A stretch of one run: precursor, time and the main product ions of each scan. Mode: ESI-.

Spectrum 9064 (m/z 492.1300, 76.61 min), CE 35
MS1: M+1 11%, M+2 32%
<mzs>445.491 454.220 455.347 456.241 457.283 473.234</mzs>
<intensities>1 44 20 100 4 1</intensities>

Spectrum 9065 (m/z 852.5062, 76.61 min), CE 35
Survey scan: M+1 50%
<mzs>255.127 375.311 665.489 669.689 701.609 703.555 713.579 782.048 789.157 792.739 793.481 808.336 833.999 834.946</mzs>
<intensities>2 3 5 6 10 3 5 2 3 48 100 4 3 2</intensities>

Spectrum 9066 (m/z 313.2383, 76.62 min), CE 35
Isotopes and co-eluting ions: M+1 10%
<mzs>169.165 171.033 181.050 183.099 185.085 195.155 199.143 214.858 266.968 269.267 293.202 295.272 297.269 299.277</mzs>
<intensities>12 3 9 16 5 2 5 5 6 13 11 100 3 3</intensities>

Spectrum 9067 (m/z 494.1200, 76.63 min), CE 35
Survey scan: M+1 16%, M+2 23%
<mzs>227.266 308.243 323.121 398.201 456.243 457.233 458.287 459.309 479.217</mzs>
<intensities>3 10 6 5 100 9 36 35 2</intensities>

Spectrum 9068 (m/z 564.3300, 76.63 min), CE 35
<mzs>201.885 219.891 267.146 344.348 502.448 503.448 504.382 518.110 519.109 521.010 526.322 528.092 532.605 546.066</mzs>
<intensities>2 4 1 1 2 6 100 3 2 5 2 14 2 5</intensities>

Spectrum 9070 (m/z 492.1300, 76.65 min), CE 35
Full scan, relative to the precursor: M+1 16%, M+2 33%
<mzs>454.215 455.375 456.244 457.287</mzs>
<intensities>41 22 100 3</intensities>

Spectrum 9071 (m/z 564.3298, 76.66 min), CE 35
<mzs>241.223 328.115 446.211 468.308 490.129 492.576 493.178 503.520 504.416 521.332 527.987 541.731 545.982 547.319</mzs>
<intensities>2 2 2 3 2 2 1 6 100 4 4 2 5 3</intensities>

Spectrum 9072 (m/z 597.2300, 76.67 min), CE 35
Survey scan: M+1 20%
<mzs>360.338 455.436 474.529 491.355 499.310 509.361 525.324 535.496 536.485 537.562 539.757 553.371 561.204 579.271</mzs>
<intensities>2 2 2 28 2 10 4 3 2 3 2 100 2 7</intensities>

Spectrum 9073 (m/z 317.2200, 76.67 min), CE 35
<mzs>299.231 301.316</mzs>
<intensities>100 2</intensities>

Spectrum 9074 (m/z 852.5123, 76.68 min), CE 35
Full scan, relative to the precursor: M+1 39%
<mzs>504.294 528.640 669.642 701.502 780.585 781.558 791.596 792.942 793.698 794.351 802.604 808.918 816.037 833.804</mzs>
<intensities>2 2 5 3 1 7 1 56 100 1 3 2 2 4</intensities>

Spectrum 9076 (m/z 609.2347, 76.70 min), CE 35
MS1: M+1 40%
<mzs>279.100 386.275 521.285 565.286 573.371 591.350</mzs>
<intensities>1 1 14 100 1 2</intensities>

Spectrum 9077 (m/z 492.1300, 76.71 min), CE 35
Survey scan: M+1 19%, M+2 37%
<mzs>454.190 455.249 456.237 457.334 473.512 474.345</mzs>
<intensities>54 22 100 2 3 2</intensities>

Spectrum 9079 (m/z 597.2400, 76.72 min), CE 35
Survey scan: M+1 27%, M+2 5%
<mzs>344.354 453.375 463.053 465.297 481.252 491.323 497.312 509.305 525.286 535.104 536.008 553.235 553.860 579.276</mzs>
<intensities>1 2 2 2 6 21 4 9 2 8 1 100 2 3</intensities>

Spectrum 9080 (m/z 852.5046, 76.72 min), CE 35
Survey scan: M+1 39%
<mzs>331.034 433.377 538.269 665.645 669.247 672.195 701.469 713.417 729.244 763.490 781.387 792.626 793.551 833.787</mzs>
<intensities>2 2 2 2 5 2 5 2 2 3 11 39 100 2</intensities>

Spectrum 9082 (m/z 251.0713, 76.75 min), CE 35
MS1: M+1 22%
<mzs>160.849 182.846 191.152 194.054 207.084 208.141 209.191 214.925 220.848 222.001 223.202 223.994 233.075 236.242</mzs>
<intensities>22 12 12 31 48 94 53 100 12 37 73 20 20 13</intensities>

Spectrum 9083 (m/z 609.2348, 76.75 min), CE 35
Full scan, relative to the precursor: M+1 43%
<mzs>279.140 521.398 565.254 572.938 591.344</mzs>
<intensities>2 13 100 1 3</intensities>

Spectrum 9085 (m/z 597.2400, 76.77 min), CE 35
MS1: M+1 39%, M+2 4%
<mzs>375.254 404.229 446.273 481.456 491.397 509.263 525.350 535.425 536.615 553.323 579.274</mzs>
<intensities>1 2 3 3 9 6 4 3 1 100 5</intensities>

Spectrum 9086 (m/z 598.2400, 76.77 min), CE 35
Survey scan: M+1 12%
<mzs>404.236 446.237 447.199 491.319 492.518 509.426 510.446 525.236 526.317 535.245 553.293 554.399 579.389 580.384</mzs>
<intensities>3 2 2 10 4 5 2 3 3 4 100 36 5 2</intensities>

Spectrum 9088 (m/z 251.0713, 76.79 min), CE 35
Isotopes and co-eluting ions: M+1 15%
<mzs>149.034 164.923 167.010 170.077 174.888 180.118 191.168 205.138 207.154 208.101 209.232 214.919 221.996 223.225</mzs>
<intensities>2 3 3 3 3 3 5 4 32 31 23 46 19 100</intensities>

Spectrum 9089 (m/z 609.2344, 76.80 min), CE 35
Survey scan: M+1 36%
<mzs>279.191 493.456 521.367 547.411 565.251 591.152</mzs>
<intensities>1 2 20 2 100 4</intensities>

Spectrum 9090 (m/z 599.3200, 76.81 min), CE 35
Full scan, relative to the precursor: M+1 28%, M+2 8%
<mzs>241.059 283.342 315.018 333.001 419.385 458.306 492.304 493.493 510.312 553.216 554.367 555.442 580.161 581.436</mzs>
<intensities>26 94 34 4 40 44 15 5 8 11 100 78 6 9</intensities>

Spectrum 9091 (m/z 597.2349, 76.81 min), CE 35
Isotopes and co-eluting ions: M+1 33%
<mzs>446.273 463.120 491.335 492.443 509.416 525.397 526.371 535.308 536.308 553.300 554.422 562.009 579.314 580.324</mzs>
<intensities>3 2 9 4 4 2 2 3 2 100 37 1 5 2</intensities>

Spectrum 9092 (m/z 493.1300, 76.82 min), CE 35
<mzs>205.083 241.180 363.337 447.460 448.468 454.231 455.290 456.260 457.215 458.347 474.881 475.542 478.348</mzs>
<intensities>1 1 1 2 3 41 33 100 66 6 5 1 4</intensities>

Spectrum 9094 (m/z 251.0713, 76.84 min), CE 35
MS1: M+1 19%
<mzs>130.116 139.078 149.097 165.145 206.161 207.126 207.988 209.241 214.907 219.240 222.193 223.152 224.187 233.208</mzs>
<intensities>10 12 11 7 11 61 29 23 100 7 48 39 18 27</intensities>

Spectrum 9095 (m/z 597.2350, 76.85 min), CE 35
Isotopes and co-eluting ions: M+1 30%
<mzs>446.252 447.353 463.046 481.365 491.325 492.407 509.401 510.307 525.326 526.413 535.336 553.305 554.369 579.253</mzs>
<intensities>2 1 2 2 7 2 4 1 3 2 2 100 36 3</intensities>

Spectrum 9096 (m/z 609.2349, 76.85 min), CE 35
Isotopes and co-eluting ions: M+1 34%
<mzs>279.312 514.194 521.361 522.387 547.239 565.276 566.384 574.291 591.336 592.241 595.077</mzs>
<intensities>1 1 15 9 2 100 46 1 4 2 1</intensities>

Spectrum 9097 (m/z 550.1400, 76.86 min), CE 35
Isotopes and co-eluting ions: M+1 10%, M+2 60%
<mzs>179.909 201.968 219.956 237.831 454.277 489.694 490.449 494.863 503.374 513.564 514.209 515.166 531.957 534.881</mzs>
<intensities>4 5 34 3 100 4 18 4 4 7 36 6 10 4</intensities>

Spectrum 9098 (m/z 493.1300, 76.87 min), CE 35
<mzs>241.186 447.085 447.893 454.243 455.400 456.240 457.202 458.186 464.560 475.088 478.265</mzs>
<intensities>1 2 1 39 43 100 85 4 1 3 1</intensities>

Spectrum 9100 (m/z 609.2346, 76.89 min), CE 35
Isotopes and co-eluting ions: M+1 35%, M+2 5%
<mzs>279.240 521.306 522.357 565.283 566.374 574.181 591.298</mzs>
<intensities>4 14 11 100 48 3 2</intensities>

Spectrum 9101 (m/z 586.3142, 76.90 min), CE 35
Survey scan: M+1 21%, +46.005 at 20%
<mzs>326.353 381.701 410.467 490.187 507.264 526.335 539.417 540.161 542.699 548.022 550.181 554.211 567.701 571.094</mzs>
<intensities>1 3 1 2 2 100 8 3 2 4 4 1 3 1</intensities>

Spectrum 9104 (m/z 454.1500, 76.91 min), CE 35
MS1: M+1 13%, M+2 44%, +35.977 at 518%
<mzs>200.911 256.888 397.355 407.440 408.447 409.665 417.335 418.175 421.755 435.487 436.205 438.408 439.262 440.387</mzs>
<intensities>100 6 7 32 12 9 6 6 7 7 9 6 33 6</intensities>

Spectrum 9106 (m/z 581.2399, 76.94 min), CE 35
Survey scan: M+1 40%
<mzs>493.357 519.070 537.243 563.408</mzs>
<intensities>38 1 100 1</intensities>

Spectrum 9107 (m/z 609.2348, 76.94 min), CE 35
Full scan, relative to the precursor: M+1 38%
<mzs>279.240 280.206 444.304 505.238 514.260 521.295 522.383 565.269 566.256 581.237 591.294 592.312</mzs>
<intensities>1 1 1 1 1 15 10 100 40 2 4 4</intensities>

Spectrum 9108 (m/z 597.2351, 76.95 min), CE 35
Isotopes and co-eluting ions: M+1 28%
<mzs>241.155 283.333 315.152 405.277 419.328 446.478 447.225 458.329 492.436 510.514 526.327 554.251 555.306 581.301</mzs>
<intensities>4 15 4 2 7 3 4 3 4 3 4 100 20 2</intensities>

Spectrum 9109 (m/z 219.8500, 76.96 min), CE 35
<mzs>108.968 130.890 152.918 173.069 174.175 175.152 176.005 177.084 177.906 182.924 189.135 193.234 204.813 215.006</mzs>
<intensities>86 28 45 89 33 33 72 49 28 100 25 33 50 36</intensities>

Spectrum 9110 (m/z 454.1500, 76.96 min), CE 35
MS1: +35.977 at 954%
<mzs>186.212 187.097 215.970 271.746 375.205 407.434 411.001 415.878 417.318 418.082 419.248 436.344 439.236 440.255</mzs>
<intensities>11 13 10 10 10 79 23 15 18 27 35 19 100 16</intensities>

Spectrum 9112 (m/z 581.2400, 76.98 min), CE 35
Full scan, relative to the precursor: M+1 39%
<mzs>493.322 537.218 563.096</mzs>
<intensities>48 100 1</intensities>

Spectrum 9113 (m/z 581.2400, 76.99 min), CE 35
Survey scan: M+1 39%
<mzs>493.360 494.420 537.260 538.326</mzs>
<intensities>36 34 100 59</intensities>

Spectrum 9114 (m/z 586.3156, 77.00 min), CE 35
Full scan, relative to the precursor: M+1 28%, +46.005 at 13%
<mzs>303.290 344.229 405.394 474.466 487.745 526.299 533.036 539.553 541.894 548.137 549.907 550.774 554.435 568.359</mzs>
<intensities>2 4 2 2 3 100 3 4 4 8 7 2 2 5</intensities>

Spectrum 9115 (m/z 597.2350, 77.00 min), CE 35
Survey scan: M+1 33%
<mzs>241.039 283.323 315.146 419.434 446.334 447.292 492.297 510.375 526.332 553.249 554.338 555.329 570.329 580.349</mzs>
<intensities>6 14 7 6 3 7 3 3 2 6 100 24 2 2</intensities>

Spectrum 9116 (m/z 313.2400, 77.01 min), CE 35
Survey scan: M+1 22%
<mzs>155.073 171.122 183.124 185.169 199.025 201.147 251.227 269.307 277.309 285.125 293.297 295.233 297.304 298.272</mzs>
<intensities>3 20 6 3 4 83 4 16 42 4 5 100 5 3</intensities>

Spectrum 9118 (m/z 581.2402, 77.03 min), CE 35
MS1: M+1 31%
<mzs>493.372 494.394 537.232 538.264</mzs>
<intensities>31 23 100 46</intensities>

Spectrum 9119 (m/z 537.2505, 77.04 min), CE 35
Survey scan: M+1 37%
<mzs>239.160 493.312 493.962 501.181</mzs>
<intensities>1 100 1 1</intensities>

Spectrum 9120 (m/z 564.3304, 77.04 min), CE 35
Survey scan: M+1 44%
<mzs>279.256 328.128 434.483 451.362 452.270 468.242 472.382 503.751 504.461 520.477 528.162 546.006 549.448 550.348</mzs>
<intensities>2 2 1 1 2 3 2 9 100 2 6 1 2 3</intensities>

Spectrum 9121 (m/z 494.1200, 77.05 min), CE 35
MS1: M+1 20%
<mzs>239.150 241.184 357.199 369.320 370.343 371.313 372.291 450.373 455.333 456.204 457.254 458.233 478.488 479.340</mzs>
<intensities>9 14 10 8 12 11 12 19 16 100 39 69 41 16</intensities>

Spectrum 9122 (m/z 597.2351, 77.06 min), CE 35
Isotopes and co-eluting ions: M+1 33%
<mzs>241.075 315.080 403.323 419.336 447.319 463.288 482.478 492.462 510.449 526.341 553.421 554.297 555.423 570.331</mzs>
<intensities>5 6 3 7 7 3 2 3 4 3 8 100 20 2</intensities>

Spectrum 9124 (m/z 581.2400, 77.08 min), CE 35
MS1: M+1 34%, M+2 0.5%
<mzs>493.361 494.442 537.249 538.246</mzs>
<intensities>35 15 100 27</intensities>

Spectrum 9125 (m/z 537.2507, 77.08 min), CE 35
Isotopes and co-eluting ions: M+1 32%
<mzs>493.360 501.205</mzs>
<intensities>100 1</intensities>

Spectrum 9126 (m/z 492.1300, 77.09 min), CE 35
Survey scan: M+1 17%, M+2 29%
<mzs>445.390 454.219 455.381 456.218 457.357 476.254 477.348 478.383</mzs>
<intensities>1 50 22 100 1 2 1 4</intensities>

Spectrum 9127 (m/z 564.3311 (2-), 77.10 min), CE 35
<mzs>279.269 388.157 479.665 504.324 520.308 526.306 528.213 545.875</mzs>
<intensities>1 1 1 100 2 1 4 2</intensities>

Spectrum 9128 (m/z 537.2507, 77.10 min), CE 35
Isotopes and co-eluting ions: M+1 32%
<mzs>239.093 285.279 478.409 493.349 494.447 500.177 502.108</mzs>
<intensities>1 1 6 100 95 2 4</intensities>

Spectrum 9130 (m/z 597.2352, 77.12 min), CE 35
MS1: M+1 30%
<mzs>285.171 402.241 404.418 446.250 463.199 481.335 491.444 509.301 525.324 535.440 553.290 569.247 579.375</mzs>
<intensities>1 2 1 8 2 2 5 3 4 1 100 2 1</intensities>

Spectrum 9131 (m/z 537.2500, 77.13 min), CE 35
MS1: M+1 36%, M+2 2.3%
<mzs>493.363</mzs>
<intensities>100</intensities>

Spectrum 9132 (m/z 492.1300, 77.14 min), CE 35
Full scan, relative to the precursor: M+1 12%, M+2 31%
<mzs>454.209 455.246 456.296 476.400 478.375</mzs>
<intensities>41 18 100 2 5</intensities>

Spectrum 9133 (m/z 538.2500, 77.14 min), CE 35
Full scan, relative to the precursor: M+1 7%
<mzs>239.073 241.050 478.366 493.349 494.359 499.979 502.054</mzs>
<intensities>1 1 3 59 100 2 5</intensities>

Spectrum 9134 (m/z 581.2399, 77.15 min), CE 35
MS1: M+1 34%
<mzs>493.382 494.409 495.450 536.671 538.207 539.270</mzs>
<intensities>6 40 26 3 100 60</intensities>

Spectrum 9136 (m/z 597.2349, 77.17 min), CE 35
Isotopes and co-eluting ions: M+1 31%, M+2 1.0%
<mzs>255.077 285.159 402.309 446.323 463.043 481.444 491.367 509.386 525.443 535.409 551.293 553.290 569.233 579.329</mzs>
<intensities>2 1 4 7 2 2 8 3 4 3 2 100 2 3</intensities>

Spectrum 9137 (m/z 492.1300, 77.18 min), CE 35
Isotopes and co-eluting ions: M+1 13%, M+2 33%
<mzs>445.431 450.441 453.102 454.274 455.465 456.267 457.352 463.431 464.361 476.424 478.337</mzs>
<intensities>1 1 1 56 29 100 1 1 1 2 8</intensities>

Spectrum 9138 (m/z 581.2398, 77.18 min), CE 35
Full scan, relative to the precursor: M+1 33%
<mzs>493.355 494.381 495.343 536.629 538.214 539.242 547.087</mzs>
<intensities>6 30 36 3 100 84 2</intensities>

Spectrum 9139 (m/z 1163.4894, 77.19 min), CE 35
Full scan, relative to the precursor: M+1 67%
<mzs>820.400 890.672 936.773 1119.237 1132.583</mzs>
<intensities>29 43 100 41 19</intensities>

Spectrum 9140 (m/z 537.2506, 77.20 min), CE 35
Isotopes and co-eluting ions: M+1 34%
<mzs>239.113 285.245 478.348 493.364 494.349 502.063</mzs>
<intensities>2 1 2 100 85 2</intensities>

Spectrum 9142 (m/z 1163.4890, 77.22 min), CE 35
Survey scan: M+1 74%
<mzs>492.088 493.563 659.253 836.132 1067.922 1101.304 1102.097 1118.427 1145.214</mzs>
<intensities>85 97 9 51 100 60 46 36 35</intensities>

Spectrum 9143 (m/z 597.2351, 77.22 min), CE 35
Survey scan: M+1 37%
<mzs>255.159 285.171 402.128 404.304 446.278 481.338 491.281 509.446 524.872 525.535 535.380 551.289 553.277 579.284</mzs>
<intensities>5 5 3 1 8 2 9 4 3 3 2 1 100 2</intensities>

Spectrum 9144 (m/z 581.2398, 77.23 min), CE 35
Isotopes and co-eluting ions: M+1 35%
<mzs>493.475 494.352 495.352 536.595 538.190 539.245</mzs>
<intensities>9 36 31 3 100 76</intensities>

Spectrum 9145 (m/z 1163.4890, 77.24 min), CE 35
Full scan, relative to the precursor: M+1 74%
<mzs>422.513 581.009 657.537 837.893 839.277 865.520 869.726 1065.363 1120.491</mzs>
<intensities>16 57 11 35 22 19 23 18 100</intensities>

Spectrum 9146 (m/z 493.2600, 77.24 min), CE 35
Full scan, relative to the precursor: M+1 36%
<mzs>239.250 241.201 357.311 370.279 371.362 372.363 450.418 455.260 456.234 457.264 458.251 464.335 478.392 479.348</mzs>
<intensities>25 36 18 49 24 36 29 20 39 67 15 19 100 22</intensities>

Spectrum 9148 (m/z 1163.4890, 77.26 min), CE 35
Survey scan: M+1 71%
<mzs>619.043 641.479 648.463 745.661 833.412 848.985 909.645 1067.247</mzs>
<intensities>33 100 20 43 31 52 83 82</intensities>

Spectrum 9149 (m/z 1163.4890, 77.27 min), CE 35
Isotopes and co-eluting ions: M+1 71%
<mzs>417.242 477.239 493.292 565.554 628.161 834.520 877.106 958.783</mzs>
<intensities>16 78 26 83 10 79 100 36</intensities>

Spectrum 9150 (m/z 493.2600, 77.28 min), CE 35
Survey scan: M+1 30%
<mzs>239.202 241.162 357.305 370.306 371.330 372.286 450.340 455.332 456.254 457.213 458.263 464.306 478.304 479.276</mzs>
<intensities>37 41 26 46 29 31 21 30 36 76 17 17 100 22</intensities>

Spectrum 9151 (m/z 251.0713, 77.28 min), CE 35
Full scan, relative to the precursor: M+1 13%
<mzs>160.971 179.937 183.186 191.862 193.042 195.237 207.265 208.145 209.190 212.983 214.950 223.127 232.807 236.240</mzs>
<intensities>22 11 11 7 6 35 45 25 34 6 100 46 38 13</intensities>

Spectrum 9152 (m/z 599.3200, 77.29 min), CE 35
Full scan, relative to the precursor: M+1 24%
<mzs>223.052 241.006 315.136 405.388 419.413 492.413 493.226 526.271 537.232 553.202 554.302 555.323 580.429 581.258</mzs>
<intensities>12 47 59 7 52 8 12 7 6 7 100 38 6 7</intensities>

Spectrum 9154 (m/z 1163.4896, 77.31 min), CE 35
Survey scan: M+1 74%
<mzs>415.174 493.690 605.418 855.123 890.514 949.179 1120.607 1128.060 1141.742</mzs>
<intensities>69 38 100 45 46 99 49 25 39</intensities>

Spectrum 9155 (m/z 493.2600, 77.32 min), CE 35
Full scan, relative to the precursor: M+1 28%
<mzs>239.161 241.166 357.228 369.086 370.305 371.177 372.304 450.409 455.249 456.197 457.223 464.359 478.338 479.443</mzs>
<intensities>34 36 23 18 44 26 35 29 32 37 64 25 100 34</intensities>

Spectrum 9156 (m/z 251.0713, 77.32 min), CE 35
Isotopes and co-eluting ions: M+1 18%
<mzs>123.156 141.002 160.937 179.107 183.003 191.023 207.235 208.145 209.124 214.926 222.986 224.138 233.056 235.192</mzs>
<intensities>16 11 34 10 12 13 77 32 48 100 89 36 63 23</intensities>

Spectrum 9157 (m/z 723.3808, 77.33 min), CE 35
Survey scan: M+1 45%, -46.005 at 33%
<mzs>328.224 351.121 397.258 435.137 468.248 556.050 625.440 651.328 662.411 663.683 677.302 687.292 701.485 704.289</mzs>
<intensities>2 2 9 2 2 2 5 2 9 4 100 5 2 1</intensities>

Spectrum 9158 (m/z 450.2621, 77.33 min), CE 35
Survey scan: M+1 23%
<mzs>196.059 214.127 253.203 414.212 421.223 435.361</mzs>
<intensities>3 1 100 3 1 2</intensities>

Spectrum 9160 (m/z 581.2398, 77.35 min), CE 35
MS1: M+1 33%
<mzs>493.439 537.217</mzs>
<intensities>53 100</intensities>

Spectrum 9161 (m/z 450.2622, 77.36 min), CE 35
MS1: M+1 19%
<mzs>196.113 214.072 253.309 414.209 435.319</mzs>
<intensities>2 1 100 2 1</intensities>

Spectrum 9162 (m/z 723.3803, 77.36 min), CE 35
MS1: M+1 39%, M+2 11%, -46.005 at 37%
<mzs>397.308 415.066 526.244 529.370 547.481 625.231 650.311 662.571 665.423 677.231 686.246 687.326 690.256 706.434</mzs>
<intensities>4 2 2 2 1 4 1 11 2 100 2 2 1 1</intensities>

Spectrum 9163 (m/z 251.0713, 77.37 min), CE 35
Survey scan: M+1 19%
<mzs>109.052 120.994 131.163 146.119 169.048 179.143 180.077 206.987 208.080 209.144 214.923 222.098 223.236 233.191</mzs>
<intensities>14 7 7 7 6 18 12 52 23 48 100 30 67 35</intensities>

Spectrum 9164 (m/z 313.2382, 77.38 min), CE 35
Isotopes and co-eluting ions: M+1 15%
<mzs>155.146 164.971 169.081 171.087 181.091 183.150 199.091 201.059 233.207 251.282 267.260 269.082 277.241 295.289</mzs>
<intensities>2 3 3 26 3 6 10 100 2 4 2 8 45 92</intensities>

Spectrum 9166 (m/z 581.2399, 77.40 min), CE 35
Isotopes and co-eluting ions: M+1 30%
<mzs>493.388 537.259</mzs>
<intensities>56 100</intensities>

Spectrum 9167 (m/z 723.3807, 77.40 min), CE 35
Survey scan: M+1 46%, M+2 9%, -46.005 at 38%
<mzs>397.196 529.248 560.991 585.228 591.609 625.381 634.218 658.731 661.530 662.683 663.505 677.272 679.420 704.217</mzs>
<intensities>11 1 3 3 2 6 1 3 2 7 6 100 2 2</intensities>

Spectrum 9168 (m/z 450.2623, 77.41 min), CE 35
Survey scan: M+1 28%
<mzs>196.081 214.123 253.270 412.221 414.175 435.229</mzs>
<intensities>3 2 100 1 2 1</intensities>

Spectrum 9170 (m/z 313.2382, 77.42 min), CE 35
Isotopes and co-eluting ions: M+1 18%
<mzs>165.136 169.109 171.084 183.003 199.199 201.118 240.884 251.204 267.292 269.327 277.249 293.296 295.216 296.091</mzs>
<intensities>2 5 15 5 4 96 3 5 3 12 57 9 100 3</intensities>

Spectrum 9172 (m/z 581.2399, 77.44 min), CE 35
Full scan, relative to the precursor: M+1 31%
<mzs>493.428 537.252</mzs>
<intensities>48 100</intensities>

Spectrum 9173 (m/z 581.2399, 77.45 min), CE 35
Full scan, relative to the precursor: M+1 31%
<mzs>493.379 494.361 537.243 538.254</mzs>
<intensities>36 9 100 20</intensities>

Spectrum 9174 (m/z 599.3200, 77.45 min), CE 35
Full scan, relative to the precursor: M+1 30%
<mzs>223.147 241.019 285.289 315.169 419.344 458.167 477.408 553.458 554.367 555.233 556.237 561.837 563.171 581.501</mzs>
<intensities>8 81 6 100 88 6 6 11 80 42 7 14 17 5</intensities>

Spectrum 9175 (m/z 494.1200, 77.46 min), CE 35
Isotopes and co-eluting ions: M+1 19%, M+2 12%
<mzs>239.192 241.156 370.247 371.323 372.362 450.350 455.356 456.248 457.233 458.290 465.326 477.717 478.426 479.298</mzs>
<intensities>13 15 31 21 25 10 21 100 30 83 7 7 42 18</intensities>

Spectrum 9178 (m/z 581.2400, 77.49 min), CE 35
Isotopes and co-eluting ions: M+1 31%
<mzs>493.363 494.433 537.247 538.265</mzs>
<intensities>38 15 100 34</intensities>

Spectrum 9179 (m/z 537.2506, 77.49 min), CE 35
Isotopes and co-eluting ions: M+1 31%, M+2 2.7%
<mzs>493.410 501.168</mzs>
<intensities>100 2</intensities>

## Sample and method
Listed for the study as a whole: food metagenome, blank sample
Instrument: LTQ-FT (Thermo Fisher Scientific)
Run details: organism: food metagenome; food: Pork sausage Vienna
Dataset: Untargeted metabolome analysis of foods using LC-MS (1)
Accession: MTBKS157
